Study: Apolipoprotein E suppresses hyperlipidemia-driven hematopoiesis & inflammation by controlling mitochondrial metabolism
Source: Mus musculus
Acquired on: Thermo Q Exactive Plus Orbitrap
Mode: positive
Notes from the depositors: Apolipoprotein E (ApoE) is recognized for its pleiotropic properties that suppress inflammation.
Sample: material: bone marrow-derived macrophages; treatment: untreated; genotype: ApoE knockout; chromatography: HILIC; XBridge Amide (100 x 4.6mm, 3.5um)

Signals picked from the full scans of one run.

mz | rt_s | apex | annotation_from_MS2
182.0810 | 509 | 4.8e7 | C9H12NO3+
64.0159 | 509 | 7.4e6 |
165.0545 | 509 | 3.3e6 |
136.0756 | 509 | 3.0e6 |
162.0500 | 511 | 1.4e6 |
72.0808 | 513 | 7.2e6 |
229.1544 | 513 | 2.4e6 |
178.0240 | 513 | 1.6e6 |
159.1127 | 513 | 1.5e6 |
226.1047 | 513 | 1.4e6 |
83.0603 | 518 | 1.0e7 |
243.1007 | 518 | 1.9e6 |
265.1115 | 519 | 6.3e7 | C12H17N4OS+
167.0483 | 519 | 1.0e7 |
122.0713 | 519 | 5.0e6 |
144.0477 | 519 | 2.1e6 |
294.1543 | 521 | 1.7e6 |
163.9776 | 523 | 1.8e7 |
79.9897 | 523 | 1.1e7 |
148.0037 | 523 | 7.1e6 |
126.0170 | 523 | 1.4e6 |
241.1544 | 523 | 1.2e6 |
376.0507 | 524 | 2.1e6 |
118.1226 | 524 | 1.7e6 |
126.0257 | 524 | 1.4e6 |
126.0219 | 526 | 2.0e8 |
143.0484 | 526 | 1.7e7 |
167.0483 | 526 | 1.4e7 |
251.0364 | 526 | 1.2e7 |
116.0706 | 526 | 6.2e6 |
127.0251 | 526 | 4.4e6 |
127.0212 | 526 | 1.5e6 |
282.1193 | 526 | 1.5e6 |
539.0216 | 526 | 1.3e6 |
185.9596 | 528 | 5.6e6 |
414.0067 | 528 | 3.1e6 |
126.0267 | 528 | 1.7e6 |
189.9875 | 528 | 1.6e6 |
163.9776 | 529 | 3.8e7 |
451.9626 | 529 | 1.7e6 |
